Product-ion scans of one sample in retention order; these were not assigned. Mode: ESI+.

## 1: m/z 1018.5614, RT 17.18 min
209.048 (2)
265.151 (9)
327.275 (1)
475.199 (1)
493.240 (46)
549.295 (36)
777.392 (100)
778.103 (4)
793.466 (4)
832.507 (1)
833.469 (85)
834.390 (1)
957.891 (1)
983.610 (2)
1000.493 (4)
1001.562 (35)

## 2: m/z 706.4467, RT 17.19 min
183.992 (12)
191.064 (2)
209.052 (1)
235.047 (5)
249.098 (2)
259.197 (1)
261.197 (1)
279.195 (4)
291.198 (3)
299.172 (1)
305.263 (7)
319.190 (2)
323.052 (2)
335.218 (3)
349.256 (4)
535.334 (2)
543.245 (1)
549.374 (4)
563.297 (2)
565.653 (2)
577.336 (1)
581.334 (2)
599.394 (3)
601.490 (2)
615.320 (7)
633.348 (8)
637.505 (11)
643.467 (1)
645.508 (1)
646.474 (2)
655.368 (13)
671.411 (20)
688.465 (9)
689.452 (100)
690.300 (1)

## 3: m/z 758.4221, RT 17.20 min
184.023 (25)
289.074 (4)
340.009 (2)
392.369 (2)
420.335 (1)
429.117 (2)
475.349 (1)
493.265 (94)
494.140 (2)
503.103 (1)
529.398 (4)
573.409 (10)
604.609 (2)
617.601 (4)
635.394 (2)
643.359 (3)
660.523 (1)
685.447 (3)
712.364 (1)
722.463 (1)
723.414 (3)
740.507 (12)
741.393 (100)
742.116 (3)

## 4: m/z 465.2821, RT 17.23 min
111.027 (2)
149.128 (1)
167.055 (2)
193.065 (3)
195.080 (2)
237.055 (5)
255.107 (4)
283.160 (3)
353.186 (13)
363.169 (5)
377.286 (1)
383.228 (2)
391.249 (7)
395.202 (4)
405.222 (1)
409.193 (8)
419.249 (6)
421.335 (1)
427.307 (1)
429.244 (3)
437.242 (100)
447.264 (21)
448.252 (2)

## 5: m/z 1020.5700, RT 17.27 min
209.098 (1)
265.137 (8)
266.233 (3)
328.130 (3)
364.195 (1)
391.433 (2)
493.242 (23)
494.285 (27)
495.330 (20)
549.324 (12)
550.347 (25)
551.421 (20)
570.406 (1)
611.442 (2)
658.939 (2)
739.562 (2)
777.509 (12)
778.411 (47)
779.469 (100)
780.715 (1)
794.624 (2)
795.580 (3)
833.432 (6)
834.447 (37)
835.491 (94)
901.493 (2)
935.668 (2)
943.686 (2)
957.430 (3)
966.512 (2)
984.481 (2)
985.628 (9)
1002.023 (3)
1002.697 (6)
1003.538 (46)
1004.215 (3)

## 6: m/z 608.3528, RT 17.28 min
150.935 (21)
165.007 (8)
191.030 (1)
194.990 (5)
209.057 (9)
235.068 (3)
238.986 (6)
247.174 (4)
253.030 (6)
255.132 (1)
279.092 (1)
283.030 (27)
291.173 (25)
297.080 (3)
317.200 (1)
327.066 (6)
335.223 (11)
341.046 (2)
371.019 (3)
379.224 (2)
465.132 (100)
465.817 (4)
467.297 (1)
551.315 (2)
552.340 (9)
590.250 (4)
591.307 (44)

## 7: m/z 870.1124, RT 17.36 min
339.967 (15)
468.030 (1)
496.064 (100)
514.046 (7)
851.813 (1)
853.101 (21)

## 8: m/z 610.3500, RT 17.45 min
150.955 (6)
151.949 (2)
152.955 (22)
165.009 (9)
166.016 (2)
191.055 (2)
195.006 (1)
196.999 (4)
209.056 (9)
210.053 (1)
235.091 (3)
239.034 (1)
241.001 (5)
247.156 (4)
253.057 (6)
255.092 (1)
283.052 (5)
284.078 (4)
285.038 (27)
291.184 (28)
292.196 (5)
293.186 (2)
297.089 (3)
327.119 (1)
329.064 (7)
335.217 (13)
336.235 (3)
341.245 (2)
355.028 (4)
373.075 (2)
379.237 (2)
465.195 (6)
466.205 (19)
467.171 (100)
592.327 (12)
593.312 (51)

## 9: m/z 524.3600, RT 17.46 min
124.937 (1)
184.025 (100)
185.007 (23)
185.974 (6)
481.215 (2)
504.311 (2)
505.360 (89)
506.306 (35)
506.974 (2)

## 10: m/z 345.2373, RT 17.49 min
120.988 (1)
156.154 (1)
205.212 (1)
219.101 (1)
233.074 (17)
239.111 (2)
242.271 (1)
243.142 (1)
245.115 (100)
246.020 (3)
261.247 (3)
263.269 (1)
270.330 (1)
271.177 (2)
273.225 (1)
275.103 (2)
285.230 (2)
287.228 (2)
288.132 (2)
289.119 (23)
299.221 (3)
301.218 (2)
303.250 (2)
309.226 (3)
313.200 (25)
315.200 (15)
317.276 (3)
326.367 (4)
327.195 (52)
328.132 (3)

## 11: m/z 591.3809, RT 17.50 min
208.106 (10)
209.089 (4)
239.099 (19)
252.138 (10)
253.117 (5)
264.143 (8)
266.132 (7)
283.146 (10)
292.169 (7)
296.167 (52)
308.116 (5)
334.156 (17)
339.189 (9)
352.227 (6)
366.257 (5)
380.247 (10)
383.264 (19)
396.290 (8)
397.275 (7)
410.271 (10)
412.288 (4)
422.280 (5)
427.270 (53)
440.317 (100)
443.235 (12)
456.311 (7)
457.263 (15)
471.292 (8)
484.367 (11)
485.344 (27)
499.300 (5)
500.333 (18)
515.355 (48)
528.348 (26)
573.373 (13)
574.385 (64)

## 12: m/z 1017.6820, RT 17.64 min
478.330 (16)
496.324 (95)
497.037 (4)
504.351 (11)
510.350 (7)
522.329 (100)
522.990 (3)
536.363 (6)
625.435 (40)
626.117 (2)
679.401 (8)
958.605 (2)
999.655 (1)

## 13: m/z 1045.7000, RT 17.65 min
504.341 (10)
505.337 (12)
506.388 (7)
522.355 (84)
523.343 (100)
524.319 (66)
524.965 (2)
536.331 (6)
537.365 (8)
538.358 (5)
705.414 (4)
706.415 (9)
707.396 (9)
986.700 (3)

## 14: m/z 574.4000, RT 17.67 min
117.009 (1)
133.017 (2)
161.031 (5)
165.024 (7)
177.040 (1)
184.003 (11)
184.996 (3)
186.010 (2)
191.028 (2)
205.051 (3)
209.053 (5)
235.060 (6)
247.144 (3)
249.077 (12)
253.058 (5)
255.112 (2)
273.175 (1)
279.157 (2)
291.175 (28)
293.097 (4)
297.085 (1)
305.203 (3)
317.202 (2)
335.225 (13)
337.254 (2)
341.114 (2)
343.177 (1)
349.287 (1)
379.245 (2)
417.179 (10)
431.195 (60)
431.806 (2)
485.326 (1)
529.380 (1)
556.383 (16)
557.383 (100)

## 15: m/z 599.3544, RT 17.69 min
159.038 (1)
175.029 (2)
184.029 (1)
203.077 (2)
205.219 (1)
219.122 (1)
221.050 (16)
249.142 (1)
267.153 (1)
275.157 (1)
277.081 (2)
287.113 (1)
295.204 (1)
305.177 (3)
313.252 (5)
323.163 (5)
333.211 (2)
347.196 (5)
377.259 (1)
379.281 (1)
395.217 (11)
405.239 (1)
437.234 (38)
438.350 (2)
487.342 (1)
513.337 (1)
529.319 (1)
539.282 (1)
543.302 (100)
544.265 (9)
553.316 (2)
563.305 (4)
569.389 (2)
581.249 (13)
582.359 (13)
599.363 (10)

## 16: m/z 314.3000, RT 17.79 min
88.122 (1)
100.024 (3)
104.063 (17)
106.113 (4)
109.120 (1)
116.122 (1)
118.042 (12)
125.091 (2)
137.141 (1)
212.166 (1)
239.173 (4)
240.204 (3)
244.246 (1)
245.251 (1)
254.211 (71)
255.302 (1)
257.075 (7)
258.104 (5)
259.100 (3)
266.243 (1)
267.261 (1)
268.184 (7)
269.216 (1)
270.257 (28)
271.084 (2)
272.217 (4)
278.253 (2)
284.327 (1)
286.253 (3)
287.101 (2)
295.329 (2)
296.246 (54)
297.173 (12)
299.291 (1)
300.198 (1)
314.303 (100)

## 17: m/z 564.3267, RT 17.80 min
150.962 (13)
165.053 (4)
194.993 (2)
209.051 (8)
239.002 (3)
253.116 (2)
283.035 (9)
291.182 (5)
297.086 (2)
327.060 (3)
335.212 (5)
421.146 (100)
547.258 (26)

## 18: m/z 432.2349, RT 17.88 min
129.024 (10)
145.039 (6)
173.100 (2)
288.266 (5)
299.255 (2)
304.280 (3)
312.292 (2)
314.242 (3)
317.254 (6)
320.103 (3)
320.965 (12)
322.016 (3)
322.972 (12)
331.262 (2)
332.286 (4)
344.112 (3)
345.200 (4)
358.241 (3)
359.187 (2)
361.249 (14)
362.194 (7)
372.236 (2)
376.195 (10)
377.176 (3)
385.330 (2)
386.213 (4)
388.239 (3)
396.377 (3)
397.277 (4)
400.126 (3)
403.308 (2)
413.341 (8)
414.228 (38)
415.199 (100)
416.027 (13)
423.755 (6)

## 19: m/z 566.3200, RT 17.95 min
93.069 (1)
109.022 (3)
121.064 (27)
122.068 (1)
133.085 (3)
147.080 (5)
149.095 (1)
151.015 (12)
152.018 (4)
153.012 (100)
153.046 (3)
163.110 (1)
165.090 (22)
166.094 (1)
197.038 (4)
209.116 (10)
241.064 (1)
247.204 (15)
285.089 (3)
291.230 (16)
292.234 (1)
293.238 (1)
423.157 (2)

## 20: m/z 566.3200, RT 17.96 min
150.921 (2)
152.933 (13)
165.022 (3)
196.965 (2)
209.036 (8)
240.982 (3)
253.096 (2)
285.023 (10)
291.162 (5)
297.068 (2)
329.058 (4)
335.180 (5)
421.140 (2)
422.162 (8)
423.097 (100)
423.701 (5)
536.330 (1)
548.673 (3)
549.301 (27)

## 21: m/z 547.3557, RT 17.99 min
246.147 (3)
252.143 (6)
264.158 (5)
290.179 (9)
292.190 (5)
307.157 (3)
308.212 (4)
321.178 (3)
339.242 (10)
352.193 (9)
353.255 (6)
357.244 (4)
366.263 (11)
371.261 (8)
378.206 (27)
383.244 (29)
385.275 (3)
396.295 (42)
399.238 (12)
401.268 (4)
411.296 (4)
412.312 (4)
413.248 (17)
424.288 (18)
427.255 (10)
440.434 (8)
441.319 (74)
442.236 (3)
454.313 (3)
455.283 (4)
456.323 (8)
470.425 (4)
471.343 (100)
484.297 (32)
529.365 (10)
530.357 (45)

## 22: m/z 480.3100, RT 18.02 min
95.085 (3)
97.101 (2)
109.101 (2)
111.116 (1)
121.101 (2)
123.116 (1)
124.999 (2)
135.116 (2)
149.131 (1)
163.015 (3)
181.025 (1)
247.241 (2)
265.251 (4)
308.293 (2)
339.288 (100)
419.254 (2)
420.256 (11)
421.259 (2)

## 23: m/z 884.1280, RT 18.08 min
339.938 (13)
482.079 (2)
510.064 (100)
528.026 (7)
866.989 (11)

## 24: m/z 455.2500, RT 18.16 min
303.195 (2)
313.218 (2)
314.244 (10)
315.130 (5)
341.285 (2)
353.262 (1)
366.198 (2)
381.182 (100)
381.795 (4)
385.289 (31)
395.195 (1)
398.256 (2)
399.198 (7)
409.203 (1)
417.242 (2)
419.270 (4)
436.362 (1)
437.275 (43)
438.245 (2)
446.838 (9)

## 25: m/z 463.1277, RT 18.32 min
196.975 (9)
209.230 (3)
309.283 (6)
330.313 (2)
333.246 (2)
347.145 (6)
351.217 (4)
360.341 (4)
361.363 (4)
363.305 (3)
372.123 (4)
377.214 (2)
379.346 (3)
381.232 (7)
387.266 (2)
389.154 (100)
390.228 (3)
393.314 (8)
403.282 (4)
405.337 (2)
406.220 (4)
407.288 (25)
417.335 (19)
419.135 (6)
420.332 (20)
425.261 (9)
427.211 (13)
428.007 (4)
431.305 (18)
433.241 (3)
435.283 (18)
444.364 (7)
445.266 (48)
446.224 (11)
453.934 (2)
454.911 (2)

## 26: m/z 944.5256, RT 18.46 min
304.113 (6)
493.327 (7)
524.277 (6)
549.263 (98)
560.237 (8)
569.307 (6)
602.757 (13)
645.571 (6)
661.421 (11)
683.633 (7)
684.663 (7)
703.548 (22)
759.566 (10)
774.339 (8)
793.442 (32)
808.552 (22)
824.684 (17)
833.491 (66)
851.426 (7)
853.138 (12)
857.639 (7)
859.570 (15)
860.258 (6)
868.352 (8)
884.558 (25)
888.346 (20)
894.757 (6)
898.751 (8)
900.537 (7)
902.399 (8)
908.410 (14)
909.525 (20)
916.666 (6)
926.413 (100)
927.583 (59)
944.538 (33)

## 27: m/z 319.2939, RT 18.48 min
81.098 (3)
89.071 (15)
95.091 (4)
97.102 (1)
107.064 (2)
109.084 (6)
111.116 (2)
121.086 (3)
123.064 (5)
133.032 (19)
135.061 (3)
137.096 (4)
149.103 (3)
151.073 (100)
161.077 (2)
163.120 (2)
165.112 (3)
169.103 (2)
175.111 (2)
177.135 (2)
179.135 (2)
189.124 (2)
191.123 (2)
193.148 (2)
205.170 (3)
207.164 (2)
219.176 (2)
221.138 (5)
235.171 (4)
249.129 (9)
257.211 (21)
263.185 (5)
273.230 (1)
275.247 (2)
277.242 (2)
301.258 (60)

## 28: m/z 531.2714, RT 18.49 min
119.042 (9)
120.021 (2)
133.012 (7)
134.012 (2)
235.104 (14)
236.099 (7)
237.147 (2)
243.050 (6)
244.059 (3)
247.088 (2)
261.077 (2)
271.270 (2)
279.077 (4)
280.062 (2)
307.083 (14)
308.085 (7)
374.207 (2)
379.241 (3)
387.189 (2)
388.178 (4)
389.271 (5)
390.308 (11)
391.268 (100)
397.169 (9)
398.187 (7)
411.142 (15)
412.159 (14)
461.328 (3)
473.266 (2)
475.294 (4)
476.277 (5)
486.320 (2)
495.304 (2)
513.360 (4)
514.349 (15)
515.346 (9)

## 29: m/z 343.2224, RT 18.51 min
217.212 (3)
227.042 (3)
229.188 (3)
231.070 (5)
233.106 (8)
240.276 (6)
241.170 (4)
243.078 (4)
245.151 (5)
247.168 (3)
255.202 (3)
257.184 (4)
259.128 (9)
261.185 (4)
269.161 (8)
271.230 (3)
273.135 (6)
279.021 (2)
281.191 (4)
283.161 (7)
285.264 (4)
286.205 (11)
287.140 (62)
297.185 (13)
298.270 (2)
299.218 (7)
300.976 (9)
307.297 (16)
308.339 (3)
311.228 (8)
313.145 (4)
315.177 (100)
316.240 (3)
324.311 (4)
325.194 (99)
326.700 (16)

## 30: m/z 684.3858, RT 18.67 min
184.020 (3)
341.081 (2)
355.055 (2)
419.219 (8)
429.050 (14)
475.271 (2)
493.269 (3)
541.393 (1)
544.317 (1)
573.323 (19)
595.927 (1)
628.341 (3)
649.427 (1)
654.359 (2)
666.535 (13)
667.368 (100)
668.855 (3)

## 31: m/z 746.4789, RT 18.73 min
177.057 (1)
184.005 (49)
184.963 (1)
272.200 (1)
291.210 (3)
335.254 (2)
339.318 (1)
395.241 (1)
451.236 (1)
491.244 (2)
527.385 (1)
543.258 (3)
559.452 (1)
561.305 (6)
599.299 (49)
603.508 (1)
604.623 (1)
605.552 (60)
617.296 (100)
618.464 (1)
655.370 (56)
656.326 (1)
673.263 (38)
674.124 (2)
678.510 (2)
683.518 (1)
685.484 (3)
703.479 (3)
710.497 (2)
711.429 (59)
716.689 (2)
728.350 (12)
729.393 (17)
730.179 (2)
730.986 (2)

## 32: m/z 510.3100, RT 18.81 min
184.028 (58)
190.981 (2)
231.045 (1)
247.053 (15)
248.040 (3)
270.247 (2)
287.132 (3)
288.270 (1)
303.101 (1)
341.113 (3)
367.267 (23)
368.269 (24)
369.281 (100)
397.155 (1)
435.203 (1)
453.273 (4)
454.257 (4)
464.360 (1)
466.380 (6)
473.322 (1)
474.300 (2)
491.445 (2)
492.345 (100)
493.286 (11)

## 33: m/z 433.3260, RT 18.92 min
320.864 (2)
322.883 (1)
333.194 (100)
334.120 (2)
345.144 (3)
363.187 (67)
364.125 (1)
377.147 (2)
403.282 (20)
415.289 (29)
416.207 (2)

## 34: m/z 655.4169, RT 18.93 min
183.996 (6)
185.074 (1)
259.109 (18)
298.275 (6)
323.238 (1)
324.271 (1)
377.239 (1)
513.249 (1)
519.317 (2)
543.242 (2)
579.382 (2)
581.303 (11)
585.521 (1)
595.475 (2)
597.114 (2)
599.317 (30)
600.293 (3)
620.463 (1)
625.273 (3)
625.989 (2)
637.405 (100)
638.143 (12)
639.284 (1)

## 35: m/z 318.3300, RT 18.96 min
106.086 (13)
107.089 (5)
108.090 (1)
318.326 (100)

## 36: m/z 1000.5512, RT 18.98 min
265.143 (4)
325.321 (1)
327.279 (5)
457.209 (4)
475.188 (16)
476.016 (1)
526.421 (2)
549.320 (100)
550.716 (1)
569.359 (10)
609.319 (1)
652.181 (1)
676.743 (2)
741.365 (48)
742.453 (1)
759.385 (53)
760.436 (2)
793.368 (15)
833.427 (43)
927.567 (1)
944.633 (3)
956.649 (1)
964.603 (2)
965.503 (23)
981.820 (1)
982.573 (4)
983.493 (4)
985.289 (2)

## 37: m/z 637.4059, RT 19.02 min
183.990 (1)
188.023 (3)
203.050 (9)
219.116 (1)
259.114 (100)
260.120 (4)
379.202 (2)
419.209 (1)
581.323 (17)
619.437 (1)
637.401 (49)

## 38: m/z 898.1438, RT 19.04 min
339.955 (11)
496.130 (2)
524.096 (100)
542.096 (9)
837.528 (2)
838.648 (1)
881.070 (12)

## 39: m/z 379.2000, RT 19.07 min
133.039 (2)
177.141 (2)
178.126 (2)
195.091 (5)
196.054 (5)
219.113 (4)
260.202 (2)
265.196 (2)
267.075 (3)
271.307 (2)
272.278 (3)
279.133 (2)
295.169 (2)
304.246 (2)
305.185 (4)
309.247 (2)
315.219 (2)
319.247 (4)
321.252 (2)
323.148 (100)
324.021 (2)
333.204 (9)
334.257 (2)
335.258 (2)
337.261 (3)
343.200 (35)
344.226 (6)
346.171 (10)
347.184 (32)
349.357 (2)
351.206 (14)
352.282 (2)
360.242 (4)
361.239 (48)
362.206 (5)
379.201 (56)

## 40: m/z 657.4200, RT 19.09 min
259.169 (3)
260.124 (4)
289.170 (2)
298.233 (7)
299.265 (8)
335.221 (3)
341.348 (7)
349.277 (4)
521.216 (3)
526.415 (8)
537.338 (5)
540.501 (14)
559.489 (3)
582.480 (5)
583.456 (5)
587.393 (3)
597.345 (13)
598.066 (7)
599.251 (7)
600.285 (3)
601.407 (20)
602.459 (3)
611.350 (14)
613.390 (4)
615.408 (3)
619.318 (3)
621.402 (7)
622.319 (5)
623.380 (7)
626.738 (4)
627.427 (20)
628.177 (3)
639.242 (100)
640.255 (60)
641.457 (7)
648.568 (6)

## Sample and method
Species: Homo sapiens
Acquired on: LTQ Orbitrap Velos
Preparation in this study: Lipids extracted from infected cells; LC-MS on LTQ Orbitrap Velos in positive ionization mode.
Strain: 2B4
Method: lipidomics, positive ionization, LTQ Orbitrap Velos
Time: 0 h post-infection
Material: cells
Treatment: icSARS-CoV delta ORF6 mutant infection
Dose: MOI 5
Title: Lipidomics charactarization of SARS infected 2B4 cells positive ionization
